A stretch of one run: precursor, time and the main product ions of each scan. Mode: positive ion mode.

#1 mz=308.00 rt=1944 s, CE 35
307.69:100 265.67:2

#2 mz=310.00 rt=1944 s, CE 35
309.69:100 267.68:2

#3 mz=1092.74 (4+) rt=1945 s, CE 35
1418.82:100 1059.98:40 1064.62:30 1381.17:29 1063.96:26 1088.71:18 1055.48:9 1412.71:8 1418.01:7 1057.16:5 1413.70:5 1375.59:5 1380.29:5 1084.12:4 1374.84:4 1036.15:4 1052.91:3 1031.81:3 1056.27:3 1050.86:3

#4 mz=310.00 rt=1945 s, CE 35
309.69:100 267.71:2

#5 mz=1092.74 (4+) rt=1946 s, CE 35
1418.99:100 1064.43:57 1381.10:24 1059.78:24 1060.47:24 1088.76:19 1055.57:10 1381.77:9 1057.62:8 1412.75:8 1413.57:8 1420.14:7 1375.15:6 1418.27:5 1052.78:5 1056.58:5 1084.40:5 1036.03:4 1382.50:4 1376.00:3

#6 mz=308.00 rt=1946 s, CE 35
307.68:100 265.65:2

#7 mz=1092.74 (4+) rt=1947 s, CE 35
1419.01:100 1064.36:52 1381.24:33 1059.68:25 1418.28:20 1088.55:18 1060.41:18 1055.41:10 1413.18:8 1031.77:5 1057.11:5 1089.38:5 1084.52:5 1057.86:5 1056.24:4 1375.51:4 1053.31:4

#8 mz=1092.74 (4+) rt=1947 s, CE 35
1418.78:100 1059.91:36 1064.46:35 1381.17:23 1063.85:17 1055.51:14 1380.48:13 1088.33:12 1417.94:10 1412.92:9 1057.22:8 1089.04:5 1375.57:4 1031.57:4

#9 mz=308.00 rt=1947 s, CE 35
307.61:100 265.64:2 279.82:1 289.91:1 272.72:1 290.83:1

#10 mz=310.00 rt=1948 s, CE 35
309.69:100 267.75:2

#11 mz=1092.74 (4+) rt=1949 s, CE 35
1418.80:100 1064.33:52 1381.16:31 1060.30:18 1059.67:18 1055.81:10 1088.29:9 1412.82:9 1057.33:9 1088.97:8 1063.72:7 1374.99:4 1055.06:4 1417.90:4 1084.55:4 1035.95:3 1380.35:3

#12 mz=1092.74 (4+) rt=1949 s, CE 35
1419.05:100 1064.55:42 1060.17:32 1381.66:19 1088.62:17 1380.73:14 1055.60:8 1413.43:6 1063.91:6 1053.19:5 1056.42:5 1412.70:5 1057.30:4 1089.55:4 1084.24:4 1059.46:4 1036.21:3 1057.90:3

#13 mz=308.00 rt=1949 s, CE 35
307.66:100 265.70:2 289.75:1 290.77:1 279.84:1 248.92:1 272.73:1 271.97:1 266.82:1

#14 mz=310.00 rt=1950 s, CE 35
309.70:100 267.65:1

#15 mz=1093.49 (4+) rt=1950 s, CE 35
1418.57:100 1060.08:58 1419.44:56 1064.02:45 1064.69:39 1380.81:24 1381.43:22 1088.45:20 1055.63:13 1412.88:13 1057.39:12 1089.17:9 1052.84:9 1382.10:6 1084.68:5 1375.73:5 1413.89:5 1374.98:4 1031.83:4 1085.89:4 1056.33:4 1051.41:4 1059.32:3

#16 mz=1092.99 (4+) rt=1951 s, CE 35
1418.40:100 1064.19:72 1419.19:55 1059.97:53 1380.71:27 1381.46:21 1088.28:19 1055.54:17 1412.70:14 1057.13:14 1088.96:11 1375.50:9 1059.24:8 1053.12:7 1035.84:5 1084.16:5 1031.52:5 1051.24:5 1413.73:4 1086.21:4 1358.08:3

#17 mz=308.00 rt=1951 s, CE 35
307.65:100 265.64:2 290.73:1 279.80:1 289.79:1 266.76:1

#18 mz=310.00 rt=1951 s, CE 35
309.69:100 267.65:2 291.84:1

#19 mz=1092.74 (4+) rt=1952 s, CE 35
1418.60:100 1419.40:38 1064.60:38 1063.86:31 1088.43:27 1059.60:26 1380.71:24 1060.36:19 1381.55:17 1057.27:10 1084.14:9 1412.86:9 1055.82:9 1055.19:8 1413.55:7 1084.82:6 1027.51:5 1052.57:4 1036.42:4 1375.52:4 1035.55:3 1065.61:3

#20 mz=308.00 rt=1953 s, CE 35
307.65:100 265.63:2 289.82:1 290.82:1 279.71:1 266.70:1 239.83:1

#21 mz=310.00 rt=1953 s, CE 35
309.66:100 267.71:2

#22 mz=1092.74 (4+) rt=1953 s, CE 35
1419.35:100 1064.48:93 1418.52:88 1059.98:57 1088.68:38 1381.59:26 1380.79:23 1056.00:14 1413.47:11 1412.63:10 1084.49:10 1057.08:10 1089.45:9 1063.73:7 1374.91:7 1036.00:6 1053.06:5 1031.58:5 1051.19:5 1060.98:5 1055.32:5 1058.19:4 1375.76:4 1364.28:3 1369.44:3 1382.52:3

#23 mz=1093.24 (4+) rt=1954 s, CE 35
1418.68:100 1060.09:51 1064.06:50 1419.46:40 1088.66:28 1380.70:25 1381.60:22 1064.71:22 1412.83:14 1057.01:11 1055.29:9 1055.94:8 1417.87:8 1413.74:6 1084.69:6 1375.06:5 1059.31:5 1086.18:4 1057.74:4 1052.68:4 1083.79:3 1031.39:3 1035.91:3

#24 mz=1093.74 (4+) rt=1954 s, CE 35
1419.16:100 1064.57:56 1060.22:35 1088.82:21 1381.80:17 1381.00:16 1418.34:11 1055.52:11 1412.93:6 1375.28:6 1057.36:6 1063.84:5 1413.69:5 1056.51:4 1084.25:4 1059.52:4 1053.11:4

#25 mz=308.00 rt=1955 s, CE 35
307.69:100 265.70:2

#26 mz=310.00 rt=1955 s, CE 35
309.69:100 267.74:2

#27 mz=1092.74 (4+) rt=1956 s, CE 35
1419.32:100 1418.46:75 1064.10:72 1059.83:44 1380.98:35 1088.63:34 1064.84:27 1381.80:20 1060.51:19 1057.55:14 1413.48:12 1055.34:12 1412.61:9 1035.98:8 1375.28:7 1056.15:6 1053.32:5 1056.84:4 1031.82:4 1050.81:4 1085.10:3 1084.16:3 1363.96:3 1089.57:3 1052.39:3 1380.27:3

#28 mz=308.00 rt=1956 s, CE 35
307.69:100 265.63:2

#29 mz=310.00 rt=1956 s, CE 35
309.65:100 267.65:2 291.87:1 291.15:1 268.70:1 245.84:1 251.89:1

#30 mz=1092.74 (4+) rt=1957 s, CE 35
1418.76:100 1064.28:48 1381.02:35 1059.96:34 1088.73:11 1055.39:10 1417.98:9 1057.30:8 1413.24:7 1084.37:6 1088.04:5 1412.37:5 1056.32:4 1052.78:4 1063.58:4 1035.79:4 1375.60:4 1086.04:3

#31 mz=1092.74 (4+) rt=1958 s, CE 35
1418.82:100 1064.09:40 1060.11:29 1380.78:22 1064.80:16 1088.84:13 1381.61:13 1413.11:11 1055.61:10 1057.32:9 1088.16:7 1059.38:7 1052.97:6 1375.23:5 1084.26:4 1035.80:4 1051.43:3 1031.54:3

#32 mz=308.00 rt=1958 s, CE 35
307.64:100 265.60:1 289.88:1 279.73:1 290.77:1 272.90:1 280.75:1 248.13:1

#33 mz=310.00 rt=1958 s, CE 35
309.67:100 267.63:2

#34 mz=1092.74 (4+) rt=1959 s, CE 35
1419.34:100 1064.38:79 1418.48:64 1059.90:42 1380.87:37 1088.98:26 1381.93:20 1060.71:15 1057.29:11 1412.79:11 1055.51:11 1375.60:7 1065.37:7 1084.26:7 1414.06:6 1413.41:6 1056.19:6 1035.94:5 1088.21:5 1052.96:5 1053.70:4 1343.66:3 1031.49:3

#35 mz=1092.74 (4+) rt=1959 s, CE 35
1418.52:100 1419.29:57 1064.04:52 1059.66:36 1064.67:35 1380.66:28 1381.36:27 1060.46:20 1413.08:18 1089.06:18 1088.25:17 1055.48:14 1057.28:13 1053.16:7 1084.37:6 1375.55:5 1056.19:5 1374.89:5 1036.06:5 1051.84:4 1417.83:4

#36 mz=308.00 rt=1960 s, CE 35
307.66:100 265.71:2 289.76:1 279.75:1 290.72:1 266.71:1 250.14:1

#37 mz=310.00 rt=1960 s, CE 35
309.64:100 267.65:2 291.78:1 281.79:1 268.79:1 292.83:1 289.90:1

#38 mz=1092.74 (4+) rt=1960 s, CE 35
1419.06:100 1064.48:50 1088.84:25 1059.97:23 1381.76:19 1380.89:18 1060.68:12 1055.88:9 1057.47:9 1413.02:7 1375.25:5 1418.10:4 1053.12:4 1413.97:3

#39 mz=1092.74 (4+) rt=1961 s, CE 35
1418.68:100 1064.08:53 1060.18:50 1419.49:41 1064.74:29 1088.81:25 1381.14:22 1413.23:16 1380.51:13 1381.85:12 1055.95:11 1059.41:9 1057.65:8 1057.00:7 1053.11:7 1375.72:6 1055.26:6 1412.32:5 1088.20:5 1084.12:5 1343.31:5 1051.12:5 1417.84:4 1374.78:3 1031.62:3 1086.13:3

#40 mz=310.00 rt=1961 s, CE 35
309.66:100 267.72:2 291.99:1 281.77:1 263.77:1 291.04:1 282.76:1 292.86:1 289.29:1

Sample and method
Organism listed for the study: Solanum lycopersicum
Acquired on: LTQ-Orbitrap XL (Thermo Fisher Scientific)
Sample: dev stage: stage 4 fruit; cultivar: Micro-Tom; ecotype: Micro-Tom; organism: Solanum lycopersicum; tissue: fruit
Dataset: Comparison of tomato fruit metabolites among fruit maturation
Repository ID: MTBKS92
